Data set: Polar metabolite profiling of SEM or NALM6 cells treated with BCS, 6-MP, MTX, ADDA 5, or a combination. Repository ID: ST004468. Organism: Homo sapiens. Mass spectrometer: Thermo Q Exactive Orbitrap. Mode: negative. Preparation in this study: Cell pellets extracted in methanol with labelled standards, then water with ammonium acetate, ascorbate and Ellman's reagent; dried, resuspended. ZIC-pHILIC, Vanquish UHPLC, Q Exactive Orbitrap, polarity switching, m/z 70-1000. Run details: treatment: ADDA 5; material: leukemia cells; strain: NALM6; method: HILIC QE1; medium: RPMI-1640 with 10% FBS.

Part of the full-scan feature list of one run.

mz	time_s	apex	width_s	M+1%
374.087	522	5.0e5	3	-
140.035	522	4.8e5	11	-
174.013	522	4.6e5	6	-
187.025	522	4.5e5	10	-
177.040	522	4.5e5	10	-
261.073	522	4.5e5	3	-
153.031	522	4.4e5	10	-
303.037	522	4.4e5	3	-
294.084	522	4.4e5	4	-
335.044	522	4.2e5	23	-
172.958	522	4.2e5	10	-
156.002	522	4.0e5	10	-
152.036	522	4.0e5	11	-
185.009	522	4.0e5	10	-
686.123	527	6.8e5	10	29
505.052	527	2.6e6	15	-
525.038	527	5.3e5	15	16
96.970	529	4.1e6	15	-
244.059	529	1.8e6	3	-
137.041	529	1.5e6	13	-
251.024	529	1.5e6	3	17
130.015	529	9.5e5	16	-
76.970	529	7.1e5	15	-
160.025	529	5.7e5	16	-
88.040	529	5.2e5	15	-
78.959	529	5.0e5	11	-
197.057	529	4.6e5	13	-
208.986	529	4.6e5	16	-
206.031	529	4.5e5	16	-
506.059	532	6.0e6	15	-
257.982	532	6.0e6	3	-
138.020	532	5.3e6	16	-
307.065	532	4.6e6	11	-
102.056	532	2.8e6	6	-
123.999	532	2.7e6	15	-
177.029	532	2.1e6	10	-
182.059	532	2.0e6	16	-
175.017	532	1.4e6	8	-
147.049	532	1.2e6	8	-
175.033	532	1.2e6	11	-
138.986	532	1.1e6	18	-
140.965	532	9.8e5	16	-
168.043	532	9.3e5	13	-
113.025	532	7.4e5	16	-
364.992	532	7.4e5	3	22
276.073	532	5.1e5	3	-
408.060	532	4.8e5	3	-
199.983	535	2.0e6	18	-
248.969	535	1.8e6	3	-
88.004	535	1.6e6	18	-
436.082	535	1.5e6	16	-
136.041	535	1.5e6	18	-
306.057	535	1.4e6	3	-
458.041	535	1.3e6	6	-
366.971	535	1.2e6	6	-
507.062	535	1.2e6	13	-
129.039	535	1.1e6	16	-
255.233	535	1.1e6	6	21
431.077	535	9.6e5	16	-
157.014	535	8.7e5	18	-
319.031	535	8.4e5	9	15
170.010	535	7.5e5	18	-
475.067	535	7.4e5	16	-
558.065	535	7.3e5	3	-
258.985	535	7.3e5	3	-
374.087	535	6.3e5	6	-
508.053	535	6.1e5	13	18
307.990	535	5.8e5	7	-
98.967	535	4.9e5	18	-
473.082	535	4.4e5	3	-
193.008	535	4.2e5	15	-
217.035	535	4.2e5	15	-
308.069	535	4.0e5	3	-
182.010	537	4.7e6	18	11
213.982	537	4.4e6	18	10
169.992	537	3.5e6	18	6
112.988	537	1.7e6	16	-
80.965	537	1.6e6	18	-
129.030	537	1.1e6	16	-
144.030	537	1.0e6	16	-
114.020	537	9.5e5	18	-
213.002	537	9.1e5	15	-
152.989	537	8.8e5	18	-
74.025	537	8.6e5	18	-
72.993	537	8.5e5	13	-
197.003	537	7.4e5	18	-
168.013	537	6.7e5	18	-
134.047	537	6.6e5	18	-
86.025	537	6.2e5	18	-
245.972	537	5.7e5	15	-
200.998	537	5.7e5	13	-
83.025	537	5.3e5	18	-
199.025	537	4.7e5	16	-
212.076	537	4.5e5	16	-
191.010	537	4.2e5	6	-
99.009	539	7.5e6	8	-
105.019	539	5.7e6	18	3
106.996	539	2.6e6	18	-
126.020	539	2.2e6	16	-
275.041	539	1.9e6	10	12
363.035	539	1.4e6	9	-
274.057	539	1.4e6	3	-
161.009	539	1.3e6	18	-
267.073	539	8.0e5	3	-
118.999	539	7.4e5	16	-
381.048	539	6.3e5	10	-
531.987	539	5.8e5	9	-
110.991	539	5.6e5	18	-
116.983	539	5.5e5	24	-
174.041	539	5.2e5	18	-
167.005	539	5.2e5	18	-
162.041	539	4.9e5	16	-
95.980	539	4.9e5	18	-
147.035	539	4.7e5	6	-
169.008	539	4.5e5	15	-
369.004	539	4.4e5	10	-
102.020	539	4.4e5	15	-
191.028	539	4.1e5	6	-
141.019	540	6.1e5	18	-
168.984	540	5.1e5	18	-
426.058	542	3.4e6	4	-
385.063	542	2.3e6	3	15
423.040	542	1.5e6	3	-
405.030	542	1.2e6	3	-
407.028	542	1.1e6	3	-
249.062	542	1.0e6	3	-
140.035	542	8.2e5	16	-
365.054	542	7.2e5	3	-
189.004	542	6.7e5	11	-
147.024	542	6.3e5	8	-
379.034	542	5.8e5	3	-
397.043	542	5.7e5	3	-
123.009	542	5.7e5	18	-
377.018	542	5.6e5	3	-
129.014	542	5.3e5	8	-
169.014	542	5.2e5	16	-
198.004	542	4.6e5	18	-
263.041	542	4.4e5	3	-
529.086	542	4.1e5	3	-
147.023	547	7.0e5	10	-
129.014	547	6.1e5	10	-
390.037	548	7.5e6	6	-
147.035	548	1.6e6	6	-
339.058	548	1.5e6	6	13
129.023	548	1.5e6	6	-
191.011	548	1.4e6	6	-
86.001	548	1.4e6	8	-
275.042	548	1.1e6	5	-
147.038	548	1.0e6	5	-
191.027	548	9.9e5	6	-
133.014	548	9.5e5	8	-
152.980	548	8.7e5	6	-
313.045	548	6.9e5	6	-
335.017	548	6.7e5	8	28
249.062	548	6.3e5	5	-
265.057	548	6.2e5	6	-
321.047	548	5.8e5	8	-
317.050	548	4.2e5	8	-
204.999	548	4.0e5	15	-
117.019	550	7.3e6	8	-
83.014	550	6.8e6	8	5
426.058	550	5.8e6	6	-
89.024	550	4.9e6	6	-
146.046	550	4.3e6	6	-
71.014	550	4.1e6	8	-
367.052	550	4.1e6	4	12
257.982	550	4.0e6	6	15
306.986	550	3.6e6	6	-
154.999	550	3.6e6	8	-
119.035	550	3.1e6	6	-
130.999	550	2.6e6	8	-
426.023	550	2.5e6	6	5
154.015	550	2.5e6	39	-
425.004	550	2.5e6	6	14
423.040	550	2.3e6	6	-
163.025	550	2.3e6	8	-
385.063	550	2.1e6	4	-
302.534	550	1.9e6	5	42
441.051	550	1.8e6	4	13
277.057	550	1.7e6	6	-
343.029	550	1.6e6	6	-
281.028	550	1.5e6	6	9
123.999	550	1.5e6	10	-
405.030	550	1.4e6	5	-
599.021	550	1.4e6	5	17
73.030	550	1.3e6	6	-
341.073	550	1.3e6	5	8
341.975	550	1.1e6	8	15
217.016	550	1.1e6	5	-
617.031	550	1.1e6	5	39
361.040	550	1.1e6	6	-
207.015	550	1.1e6	5	-
320.063	550	9.9e5	5	-
566.114	550	9.7e5	6	14
584.125	550	9.6e5	4	-
366.971	550	9.2e5	6	19
255.233	550	9.0e5	6	-
338.074	550	8.9e5	4	-
251.018	550	8.2e5	6	-
152.989	550	7.9e5	6	-
